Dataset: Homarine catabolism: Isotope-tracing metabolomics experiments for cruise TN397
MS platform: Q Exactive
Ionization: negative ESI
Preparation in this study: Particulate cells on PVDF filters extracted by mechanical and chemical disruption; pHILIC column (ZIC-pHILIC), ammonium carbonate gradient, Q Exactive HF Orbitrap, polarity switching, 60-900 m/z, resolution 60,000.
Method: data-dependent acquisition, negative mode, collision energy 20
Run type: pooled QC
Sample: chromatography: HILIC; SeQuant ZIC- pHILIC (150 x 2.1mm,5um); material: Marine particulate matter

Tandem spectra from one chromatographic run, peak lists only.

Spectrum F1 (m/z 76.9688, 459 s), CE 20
59.9661 4
59.9840 1
76.9689 100

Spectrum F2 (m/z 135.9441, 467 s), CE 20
109.9409 100
135.9441 42

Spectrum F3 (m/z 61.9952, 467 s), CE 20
61.9872 100
61.9952 35

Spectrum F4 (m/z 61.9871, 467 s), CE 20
61.9872 100
61.9952 35

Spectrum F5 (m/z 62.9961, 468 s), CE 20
62.9961 100

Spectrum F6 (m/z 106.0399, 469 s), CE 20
58.9113 1
58.9528 1
64.0181 13
65.0133 18
106.0400 100

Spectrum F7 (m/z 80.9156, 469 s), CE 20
80.9156 100

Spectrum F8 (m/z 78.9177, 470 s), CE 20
78.9177 100

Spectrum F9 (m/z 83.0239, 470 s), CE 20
64.9020 1
65.0134 2
83.0239 100

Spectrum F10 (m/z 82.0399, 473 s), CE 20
65.9973 9
66.0086 16
73.9993 6
80.0027 6
82.0399 100

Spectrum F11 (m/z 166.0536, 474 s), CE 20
79.9562 30
80.9640 3
166.0536 100

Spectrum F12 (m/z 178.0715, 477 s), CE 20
60.9920 100
73.0573 24
79.9846 31
92.8682 34
118.0480 34

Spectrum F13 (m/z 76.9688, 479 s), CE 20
59.9661 4
59.9840 1
76.9689 100

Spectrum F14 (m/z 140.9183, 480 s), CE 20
50.6511 87
60.7645 91
61.9116 82
62.2318 83
70.3805 100
73.4262 99
73.8521 89
76.5821 85
78.9177 90
79.7997 94
109.8057 89
123.7180 98

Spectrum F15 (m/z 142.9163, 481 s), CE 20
60.9689 84
73.0124 84
109.9433 100
140.1837 82

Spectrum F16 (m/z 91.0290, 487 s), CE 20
50.0024 40
59.9661 2
64.0055 1
64.0181 4
65.0134 1
74.9896 20
91.0290 100

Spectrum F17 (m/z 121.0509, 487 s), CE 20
93.0334 4
94.0398 18
121.0510 100

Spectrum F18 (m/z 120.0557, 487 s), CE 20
51.0715 2
79.0290 4
120.0557 100

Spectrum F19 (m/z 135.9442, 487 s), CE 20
109.9410 100
135.9442 46

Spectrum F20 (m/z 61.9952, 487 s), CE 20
61.9872 100
61.9952 33

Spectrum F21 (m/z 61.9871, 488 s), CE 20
60.9920 1
61.9872 100
61.9952 34

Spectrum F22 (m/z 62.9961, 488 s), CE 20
62.9962 100

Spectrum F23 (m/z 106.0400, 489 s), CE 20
64.0180 11
65.0133 16
79.0290 2
106.0400 100

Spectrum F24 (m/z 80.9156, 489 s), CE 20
80.9157 100
80.9640 1

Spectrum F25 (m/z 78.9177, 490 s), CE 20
78.9177 100

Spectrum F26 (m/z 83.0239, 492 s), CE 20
60.0610 1
68.0003 3
79.8820 1
83.0239 100

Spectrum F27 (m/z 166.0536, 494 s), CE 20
79.9562 32
80.9641 2
166.0536 100

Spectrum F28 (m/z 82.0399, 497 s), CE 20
65.9973 5
66.0086 14
76.9401 4
82.0399 100

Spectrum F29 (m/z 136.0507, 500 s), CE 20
65.0133 2
81.0449 2
96.0317 2
106.0401 3
109.9410 100
136.0508 5

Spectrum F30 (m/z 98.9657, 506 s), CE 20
51.7326 58
53.4120 61
55.1061 52
55.1808 61
56.6930 51
75.2458 57
85.4728 61
98.9633 100

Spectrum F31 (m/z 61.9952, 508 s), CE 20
61.9872 100
61.9952 27

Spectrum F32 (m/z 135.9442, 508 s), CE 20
109.9409 100
135.9442 47

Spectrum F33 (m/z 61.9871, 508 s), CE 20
61.9615 1
61.9872 100
61.9952 27

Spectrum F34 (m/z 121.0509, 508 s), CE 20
94.0400 11
96.1117 4
98.1119 4
121.0509 100

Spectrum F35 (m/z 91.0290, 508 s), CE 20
50.0024 35
59.9661 3
62.0814 2
64.0054 3
64.0180 6
65.0133 2
74.9896 43
75.9610 2
91.0290 100

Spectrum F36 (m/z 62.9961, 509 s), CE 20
62.9962 100
63.0225 1

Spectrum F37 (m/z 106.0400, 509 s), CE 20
64.0181 13
64.9523 1
65.0133 18
79.0291 1
83.0530 1
106.0400 100

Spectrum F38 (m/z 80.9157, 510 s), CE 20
80.9157 100
80.9640 3
81.0446 1

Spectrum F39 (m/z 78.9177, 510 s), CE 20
78.9177 100
78.9657 1

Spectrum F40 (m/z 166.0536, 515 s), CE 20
79.9562 31
80.9640 3
166.0536 100

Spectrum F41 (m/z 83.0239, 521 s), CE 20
61.0689 2
68.0005 2
73.0162 2
83.0239 100

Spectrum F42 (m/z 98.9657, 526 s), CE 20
64.8889 49
87.1003 40
98.9630 100

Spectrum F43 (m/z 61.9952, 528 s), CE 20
61.9872 100
61.9952 22

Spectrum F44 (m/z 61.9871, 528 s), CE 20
61.9872 100
61.9952 24

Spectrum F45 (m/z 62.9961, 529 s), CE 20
62.9962 100

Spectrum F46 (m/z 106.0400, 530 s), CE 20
63.0550 1
64.0181 13
65.0133 19
77.0244 1
79.0289 1
103.0097 1
106.0400 100

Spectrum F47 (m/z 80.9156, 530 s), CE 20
80.9157 100
80.9640 5
81.0447 2

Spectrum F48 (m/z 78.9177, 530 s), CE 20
78.9177 100
78.9657 2

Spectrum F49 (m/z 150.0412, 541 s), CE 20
66.0085 2
107.0351 10
108.0193 11
126.0298 10
133.0146 100
150.0412 48

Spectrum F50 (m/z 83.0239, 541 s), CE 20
59.7584 1
80.1872 1
83.0239 100

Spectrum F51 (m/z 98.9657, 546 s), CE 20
52.9287 84
57.9469 100
66.9797 89

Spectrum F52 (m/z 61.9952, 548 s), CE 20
61.9871 100
61.9952 17

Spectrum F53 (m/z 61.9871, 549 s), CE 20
61.9871 100
61.9952 17

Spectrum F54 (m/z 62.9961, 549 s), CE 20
59.9355 1
60.0104 1
62.9961 100

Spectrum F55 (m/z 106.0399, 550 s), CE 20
60.0338 1
64.0180 14
64.9256 1
65.0133 19
82.1037 1
82.9368 1
106.0399 100

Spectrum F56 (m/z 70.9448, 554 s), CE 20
55.0600 70
55.3272 70
56.9475 66
57.9905 74
59.7495 75
64.7878 82
65.6636 79
70.9448 100

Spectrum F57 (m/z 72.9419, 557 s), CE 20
53.5809 62
58.4960 52
70.1706 60
70.3148 73
72.9419 100

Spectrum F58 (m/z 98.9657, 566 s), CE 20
72.9194 98
76.9964 100

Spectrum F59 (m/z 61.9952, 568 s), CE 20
61.9619 1
61.9871 100

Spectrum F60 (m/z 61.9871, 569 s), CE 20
61.9872 100
